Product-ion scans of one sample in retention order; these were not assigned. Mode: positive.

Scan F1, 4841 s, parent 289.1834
98.9850 10
106.0871 12
113.9607 5
116.9104 18
121.0296 18
125.0013 11
144.9419 12
158.8118 6
160.9786 10
162.9759 12
172.9734 100
174.9165 96
174.9740 7
179.0758 8
190.9835 10
193.9032 5
224.9684 9
226.9657 8
229.0366 24
271.2062 9

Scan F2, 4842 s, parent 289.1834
87.9880 10
101.0931 5
173.1620 4
173.9501 3
189.1172 8
198.1512 4
201.1874 6
203.1791 4
225.0373 20
227.2376 6
229.0299 71
230.0644 7
245.2009 11
247.2414 26
253.2563 9
261.1884 16
271.2007 100
272.3121 4

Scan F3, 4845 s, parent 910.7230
254.0759 11
283.3247 14
455.5060 12
496.0999 14
507.6696 24
543.0887 11
547.0658 17
549.5872 27
575.4342 32
581.6741 19
593.3544 15
602.4082 10
607.6862 40
626.7775 33
650.7094 44
664.6747 11
719.7677 16
722.9645 10
770.6820 31
785.4418 27
817.7925 43
837.0271 9
853.2886 10
866.3057 16
867.7306 12
868.9449 13
884.8644 45
893.3636 100

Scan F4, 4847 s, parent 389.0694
136.9429 8
153.0364 6
163.1512 2
195.0335 3
211.2325 5
213.1074 2
236.1146 3
254.2515 3
261.1420 5
269.2845 9
279.1466 7
285.1576 8
293.1981 6
307.3392 6
318.2701 3
325.4019 7
328.1688 8
329.1438 11
331.2991 13
340.1533 4
344.1534 6
346.2386 3
347.2481 5
353.3289 6
370.4120 15
371.2176 100
372.3207 46
373.1277 3

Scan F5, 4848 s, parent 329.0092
98.9853 100
116.9692 27
174.9939 5
176.9911 2
184.8580 5
195.0381 57
268.2663 19
268.9524 8

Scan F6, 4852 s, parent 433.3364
98.9853 55
147.1191 7
149.0251 100
160.9743 3
198.8915 4
208.9556 7
210.9521 6
244.9998 13
279.1558 4
321.0316 4
322.1324 4
377.0955 12

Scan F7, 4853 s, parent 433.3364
85.1179 46
99.1320 17
127.0566 58
139.1727 2
141.1139 72
148.9820 18
167.1839 3
209.0384 3
210.8654 2
245.1891 4
275.1656 84
279.2270 2
289.1973 100
293.1135 29
307.1936 28
320.9036 12
321.9347 3
322.9389 14
373.4356 3
375.4105 3
377.1219 17
387.3170 2
397.4641 3
406.2332 4
415.2849 20
416.2396 16
425.0976 3

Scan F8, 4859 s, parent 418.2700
117.0882 12
138.0718 7
147.0342 14
165.1098 24
166.0471 9
181.1653 7
182.2144 20
211.0189 6
214.0753 7
237.0827 14
251.2473 40
287.9965 6
293.1425 8
304.2927 6
305.1218 13
306.0168 7
316.2676 9
327.0845 6
348.2409 12
361.3954 53
362.1666 100
363.2242 12
372.1937 15
376.2618 14
383.3043 17
400.3314 69
401.3049 66
402.4057 6

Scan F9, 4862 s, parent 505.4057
142.1429 3
207.1971 3
209.0856 7
235.2340 8
263.2233 4
268.9878 3
281.2923 3
283.3014 3
297.2595 4
308.2550 5
341.3496 4
393.2623 6
416.9365 3
429.1622 3
442.1157 4
445.2776 4
451.3658 3
460.3861 3
461.4355 4
463.5066 3
469.5214 18
473.4035 4
476.1090 3
478.3856 5
487.4657 73
488.3751 100
489.2969 6
496.8679 11

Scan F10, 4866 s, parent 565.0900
215.1453 4
239.2681 2
241.2359 5
271.3111 14
279.1037 8
281.3017 49
282.2874 14
293.2382 2
327.3891 27
328.3529 7
335.3084 9
346.2358 2
371.1596 43
453.2705 5
502.5237 3
505.2578 6
509.2403 100
546.6393 6
547.6824 36
548.5676 11

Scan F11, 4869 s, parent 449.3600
85.0720 43
86.0992 14
99.1097 31
100.1306 18
141.0923 75
142.1002 58
143.1546 16
148.9815 4
149.9428 8
179.1602 3
199.2028 3
213.2348 6
235.1702 6
289.1829 42
290.1678 79
291.1318 100
307.2269 9
308.1600 26
309.1911 38
389.3315 6
391.3642 4
393.2823 8
403.4976 5
405.2088 4
413.3439 4
422.3330 3
431.4156 29
432.3023 12

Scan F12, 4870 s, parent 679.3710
177.1897 6
211.1916 14
225.0566 5
319.1104 5
365.1609 8
422.2260 7
423.3623 7
433.2937 8
467.4876 8
509.5925 5
517.5441 9
531.7788 4
538.4857 6
551.5620 5
562.3595 8
563.2127 7
577.4574 5
584.5675 6
590.4623 5
595.8247 4
609.5760 13
619.5096 21
621.4476 5
623.3305 13
633.9608 6
661.5317 57
662.5366 100
670.0867 6

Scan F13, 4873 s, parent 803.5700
203.1525 8
219.1971 100
220.1716 68
435.8510 7
533.5651 6
551.5760 10
573.6340 6
575.7875 6
603.5249 6
604.6399 5
609.5928 25
661.3149 13
671.4658 5
673.1444 8
684.8978 6
709.3014 12
710.2705 15
718.6401 8
727.5573 13
729.2716 7
743.5490 20
767.9020 9
769.4553 7
776.8842 8
781.3652 7
784.8362 10
785.7090 49
786.6682 50

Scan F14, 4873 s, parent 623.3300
117.0112 44
147.1186 34
148.1220 21
159.0228 7
165.0336 6
189.1652 6
215.0852 6
215.1456 6
223.0540 7
224.0574 6
244.9996 31
246.0044 9
271.2081 7
272.2104 8
273.2146 5
279.1187 8
280.1190 6
295.1133 8
314.9274 16
321.0310 12
322.0363 7
377.0965 11
378.0994 18
379.1006 5
433.1591 47
434.1614 92
435.1638 48
623.3233 100

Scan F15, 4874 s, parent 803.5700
203.1621 12
219.1456 100
220.1767 83
221.1518 22
423.4974 9
519.6610 7
550.6111 9
601.6088 8
607.7477 7
618.3348 14
671.5565 7
687.7531 11
702.6002 8
709.3752 17
710.4684 17
729.6586 15
730.6218 13
742.9012 7
743.6429 13
746.5154 9
758.9430 8
761.5989 8
768.5828 13
776.8584 10
784.9547 36
785.8091 56
786.6184 67
794.4426 6

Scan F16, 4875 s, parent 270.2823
98.0884 6
123.1093 8
158.1238 76
165.1738 2
170.0911 2
174.1895 6
183.1831 3
194.0097 3
195.1236 5
196.1530 7
198.1174 3
206.0342 3
210.1080 21
211.1215 12
212.2136 2
213.1675 3
214.1621 9
215.2106 4
225.1835 4
226.0932 3
228.1277 12
230.0140 3
234.2109 18
236.2146 9
238.2453 8
241.9987 4
252.2336 100
253.1378 40

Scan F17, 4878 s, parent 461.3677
85.1160 26
113.1376 6
141.0841 67
148.9889 11
154.1382 3
155.1174 45
287.7811 3
289.1295 100
303.1218 74
307.3045 47
321.2186 38
334.3398 2
401.2908 4
443.4592 20
444.3848 4

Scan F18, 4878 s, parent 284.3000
97.1255 2
111.0971 3
136.1399 2
143.1603 2
150.1959 3
157.1553 2
163.1605 3
172.2070 4
214.2174 3
223.1764 2
224.2198 2
228.1727 5
247.2985 8
248.2802 16
249.2592 51
266.2325 46
267.2498 100

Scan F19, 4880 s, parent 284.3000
88.0968 4
114.1144 3
136.1729 4
139.1436 2
150.1883 4
151.1829 3
157.1797 2
171.2162 2
185.1333 2
193.2046 2
213.2615 2
214.2230 4
249.2859 46
266.2951 64
267.2491 100
267.8963 5

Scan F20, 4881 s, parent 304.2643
95.1205 7
107.1286 7
126.0828 3
148.1067 5
158.0658 4
170.1838 6
193.1002 8
203.2120 3
204.1150 4
206.0561 7
208.0545 4
229.0569 8
244.2182 27
246.2114 18
259.2926 8
260.2580 5
266.1801 4
269.3141 9
272.1139 6
276.1075 3
286.3213 100
287.1478 79
288.0583 3

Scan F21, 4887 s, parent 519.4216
195.0955 9
223.0952 14
225.2788 6
235.2773 7
249.1969 8
253.2481 6
265.2619 9
283.2615 12
293.3345 12
311.2978 15
318.2032 6
319.3423 6
377.4280 5
393.4562 8
418.4316 7
425.4227 10
447.4847 9
459.4255 9
460.3129 6
461.5492 5
462.5088 7
463.4021 8
483.4983 9
485.3982 6
489.8331 6
501.3901 100
502.4780 22
503.3896 31

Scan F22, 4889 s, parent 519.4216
195.0680 10
221.2209 7
241.2623 9
249.1607 10
261.1688 7
281.2549 16
283.2663 9
285.3335 22
297.2538 7
311.2590 18
317.3600 6
325.2581 7
361.3246 22
377.1932 8
393.3588 9
407.4313 17
425.3917 9
431.4491 13
449.3777 14
459.3849 22
461.5161 16
462.4335 11
469.4117 10
477.3298 7
487.2829 7
501.4522 100
502.4158 48
503.4013 14

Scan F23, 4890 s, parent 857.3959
195.0234 27
253.1093 10
280.0332 9
325.3941 9
353.0258 11
394.3120 10
421.1380 12
483.2695 9
510.4666 16
538.3162 10
594.5222 14
601.7101 13
614.6637 10
632.0168 14
662.6995 9
663.7828 10
677.9484 10
712.1498 12
721.7278 15
725.6072 10
737.5608 18
783.8649 10
785.9454 10
798.1364 14
799.5249 17
822.6807 13
838.8784 36
839.7617 100

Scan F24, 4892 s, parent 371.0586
194.9742 20
237.1304 2
241.1541 2
259.0999 7
268.9887 3
294.9850 9
310.9746 10
313.0264 2
328.9744 100
353.1004 16
355.0356 25

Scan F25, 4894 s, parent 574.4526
128.0708 59
239.1760 7
260.9944 7
292.9773 7
334.2767 8
338.2297 9
354.3739 10
382.2909 13
390.7744 6
403.2769 9
405.0266 7
406.4580 8
434.1675 13
447.4208 34
448.4424 6
476.5265 7
490.9966 7
503.3027 6
504.3888 8
515.4290 10
516.3874 11
532.6155 16
538.5081 10
539.4272 8
540.2842 9
552.2942 8
556.5623 69
557.6302 100

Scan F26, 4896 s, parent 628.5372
243.1377 8
324.1741 7
329.3477 7
354.1206 7
355.3298 28
369.1344 7
387.3582 8
392.3531 9
427.2765 11
439.4874 10
448.3956 10
467.4765 12
498.6029 9
513.3561 8
523.3511 9
533.8575 9
542.8201 16
551.4670 23
568.6221 12
571.1761 10
575.1694 8
583.6678 13
585.7906 23
587.0319 13
593.3766 17
594.5665 15
610.7858 53
611.5291 100

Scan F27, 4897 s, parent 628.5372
231.1895 4
283.3143 4
344.2516 12
369.3143 5
377.3531 5
383.3544 8
395.4826 4
423.4218 4
425.3995 4
442.4610 8
467.4169 4
496.6053 4
499.4867 4
504.4589 3
512.4876 6
523.6800 7
529.4634 3
537.4572 5
543.2148 4
551.5131 4
557.2481 3
568.5624 10
569.4204 4
571.4699 4
610.6257 35
611.4889 100
612.4473 4
619.5485 6

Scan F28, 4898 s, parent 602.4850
156.1617 22
251.8891 14
269.3228 11
283.2124 12
346.2380 11
384.2767 13
401.3847 11
414.3669 35
415.3138 16
425.5163 11
432.3907 9
442.7528 10
462.1921 13
467.2911 11
476.3922 11
505.5732 8
516.3937 10
525.1940 10
526.4592 19
535.6774 13
543.7277 20
544.5616 9
555.4070 16
559.3429 21
567.1064 14
569.2847 13
584.5251 100
585.5909 90

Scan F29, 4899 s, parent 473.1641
98.9429 4
116.9691 27
120.9706 4
123.8749 5
174.0025 5
195.0383 100
236.7854 4
237.0858 46
242.1488 5
245.7396 7
296.7512 5
307.1828 6
462.2775 5

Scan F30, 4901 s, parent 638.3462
337.0271 4
393.0895 8
394.0928 5
525.1838 7
526.1884 29
581.2496 13
582.2517 100

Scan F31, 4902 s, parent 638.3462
526.3252 4
581.2611 14
582.3283 100
583.3143 5
619.9583 2
620.9274 8
621.5763 12

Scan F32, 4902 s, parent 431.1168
98.9853 100
208.9553 23
210.9521 12
316.9288 6
320.9242 2
361.0301 5
413.0806 12

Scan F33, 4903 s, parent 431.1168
208.9203 13
210.9050 9
237.1027 32
311.3723 3
318.8667 52
319.9221 3
320.9180 100
321.9250 2
343.0861 10
371.2383 4
375.1933 18
394.9787 4
413.2040 39
414.2715 8

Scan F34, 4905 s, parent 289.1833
98.9851 15
99.8794 5
100.1250 4
106.0873 22
116.9104 38
121.0293 15
125.0015 12
132.9050 11
144.9420 18
152.1104 4
162.9751 10
164.8474 5
172.9736 70
173.9513 5
174.9164 100
175.9311 7
192.9282 5
213.9222 5
270.2794 7
271.1702 8

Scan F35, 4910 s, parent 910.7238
283.3455 18
298.0538 8
377.2656 9
492.4727 12
572.3973 12
579.3147 13
608.6282 57
609.9312 13
610.5472 8
637.6604 14
658.8451 12
671.5358 9
780.5680 11
796.7935 17
808.9974 4
834.4666 10
846.5669 8
850.8965 23
861.5496 20
863.8245 20
868.6603 33
875.0508 28
882.8087 19
893.3252 100

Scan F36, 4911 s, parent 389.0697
121.0648 3
166.9876 4
203.1902 3
233.2321 4
241.2675 4
255.2004 6
259.2208 3
276.0717 3
277.1005 4
287.3351 8
289.0856 3
297.0161 5
307.3540 4
315.2122 4
319.3152 4
329.2639 15
331.2962 10
332.1552 3
333.3843 8
345.1692 7
346.1116 4
347.0957 4
349.0199 5
353.2020 10
359.2746 4
370.2882 13
371.2680 100
372.2450 56

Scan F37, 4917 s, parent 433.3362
98.9853 100
149.0250 40
208.9552 15
210.9521 19
212.9507 2
245.0013 3
321.0291 2
377.0937 3

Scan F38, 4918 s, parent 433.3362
85.0905 31
99.1130 15
127.0705 64
141.1272 59
148.9471 22
167.1324 3
209.0255 8
210.9372 8
275.1986 85
289.1177 83
293.2154 26
307.2054 25
318.8932 10
320.8922 100
321.9447 7
322.8811 69
323.8933 9
344.3447 2
377.0461 6
405.3341 2
415.3389 15
416.3579 14

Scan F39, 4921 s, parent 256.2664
83.0871 5
102.1207 13
102.9414 10
111.0847 4
112.1021 9
125.0539 22
128.1444 5
130.0945 5
142.0479 8
157.1404 6
170.1255 4
172.1904 6
173.1753 11
180.0543 71
182.1225 12
183.0908 11
185.0763 6
196.1842 30
199.2205 3
205.2572 4
207.1565 4
211.9150 6
213.1652 4
214.2231 45
228.1936 14
238.2328 100
239.2038 93

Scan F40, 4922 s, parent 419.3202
71.0740 15
127.0827 64
141.0805 14
149.0458 29
165.1388 4
166.9904 5
195.1972 4
211.1135 4
259.1732 4
261.1299 31
275.1591 100
275.9669 6
279.2444 6
287.2407 4
289.1597 18
293.2293 38
303.2567 4
307.3280 4
345.3675 4
359.1234 4
360.2168 4
361.3956 5
363.2099 9
377.4192 4
378.1989 4
383.3619 8
401.4265 40
402.2631 17

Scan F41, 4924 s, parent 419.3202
107.0608 7
113.0386 10
127.0615 62
133.1585 3
141.1639 15
148.9880 42
167.0522 9
195.1131 8
227.0431 4
261.1504 20
271.1301 6
275.1556 100
279.1997 11
289.1784 23
293.1968 53
305.2449 4
307.2290 8
339.1901 4
355.3924 4
356.2236 9
359.3699 15
360.2937 4
363.3083 9
377.2372 6
383.3652 9
401.4020 48
402.3433 18
409.8897 4

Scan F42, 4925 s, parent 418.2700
138.0192 10
165.0639 12
166.0421 16
181.0911 7
208.1045 10
210.7861 14
233.0597 19
237.2043 12
244.0769 7
251.2703 29
251.9843 9
256.2263 8
291.1701 10
292.1568 7
294.1397 7
305.0831 8
306.2542 14
358.2220 28
359.2264 9
361.1749 21
362.2061 61
368.4442 11
373.3370 7
376.2389 7
383.3574 8
388.4575 16
400.3225 100
401.3227 89

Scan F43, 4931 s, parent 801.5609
203.2045 8
219.1187 100
560.3424 3
728.5292 9
783.5347 11
784.6279 23

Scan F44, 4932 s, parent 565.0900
157.1390 3
215.1485 10
223.2240 3
235.2455 4
241.2540 7
244.2151 4
271.3385 11
279.2324 6
299.3416 25
309.3437 83
310.3384 15
335.1764 14
371.0864 70
371.9768 3
435.2955 3
453.1117 11
501.3451 3
504.4921 6
505.3345 6
506.9417 5
508.3063 8
509.2808 100
520.6970 4
521.8828 3
528.7753 3
546.7099 8
547.7226 62
548.5220 15

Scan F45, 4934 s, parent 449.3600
99.0717 24
141.0912 100
142.0900 78
143.1814 15
148.9610 9
150.0610 3
151.0558 3
235.2274 3
287.7658 2
289.0879 44
290.1718 77
291.1347 85
307.2349 8
308.2155 37
309.2109 50
333.4102 3
345.1454 3
360.3707 2
387.2969 4
389.3774 6
391.4685 3
392.9951 4
405.3346 3
413.4152 2
421.4268 7
430.7138 7
431.4123 26
432.3690 11

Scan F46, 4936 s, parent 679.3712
192.9827 7
195.1665 11
353.1531 8
373.4416 8
408.3823 14
409.3556 7
423.2278 7
437.3665 8
451.3363 8
486.3989 7
523.9271 7
526.9333 19
530.5973 10
567.6516 7
590.4306 7
591.5784 10
593.6299 10
619.3897 10
621.5144 16
623.5342 22
626.5178 7
636.6080 12
648.7962 7
652.5571 7
660.8917 46
661.6532 70
662.5219 100
663.1736 10

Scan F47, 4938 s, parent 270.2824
88.0785 3
123.1423 5
132.1041 4
144.9517 5
149.1079 6
158.1381 100
159.1364 3
163.1411 3
171.0552 4
185.0749 4
195.0482 7
196.1903 7
198.2056 5
199.8149 3
201.1308 4
210.0331 16
213.8640 7
220.1873 4
227.2722 5
229.1057 6
238.2546 3
240.2477 5
242.1113 5
243.0601 8
250.0822 4
252.2509 95
253.1964 34
254.1133 3

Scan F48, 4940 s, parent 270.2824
129.0377 6
138.1772 3
150.1579 8
156.0930 4
158.1942 78
168.1192 6
169.1911 6
176.1309 3
178.1560 4
179.0558 9
182.0428 4
191.1900 3
195.1465 6
196.2012 5
206.1642 3
210.1944 19
211.0964 9
213.1884 4
214.1576 5
215.1569 6
228.2605 10
234.1436 3
235.1463 5
240.2518 4
242.1544 11
244.0704 3
252.2168 100
253.1563 33

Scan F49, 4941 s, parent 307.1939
85.1090 30
138.9741 2
141.9185 3
148.9922 100
167.0472 32
233.2237 3
247.1228 12
251.1558 13
263.1830 2
264.9527 9
271.2900 9
275.0913 3
277.3330 2
289.2955 64
290.1421 11
297.7042 3

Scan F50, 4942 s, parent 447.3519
85.1011 24
99.0958 21
141.0806 80
148.9693 8
167.0989 2
289.1714 100
307.2617 39

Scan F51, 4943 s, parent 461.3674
85.0498 29
99.0628 45
113.0648 3
141.0484 63
149.0199 12
155.0764 58
167.1035 3
255.2121 2
257.1593 3
289.0576 100
303.1013 77
307.2452 40
321.2254 26
443.3773 10
444.3584 7
453.0960 4

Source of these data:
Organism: Mus musculus
Mass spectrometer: LTQ Orbitrap Velos
Preparation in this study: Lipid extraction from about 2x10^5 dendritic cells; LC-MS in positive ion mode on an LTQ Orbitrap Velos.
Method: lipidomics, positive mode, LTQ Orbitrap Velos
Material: dendritic cells
Treatment: mock inoculum
Time: 24 h
Study: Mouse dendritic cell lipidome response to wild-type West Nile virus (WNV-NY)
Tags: omics, proteomics, West Nile virus
Repository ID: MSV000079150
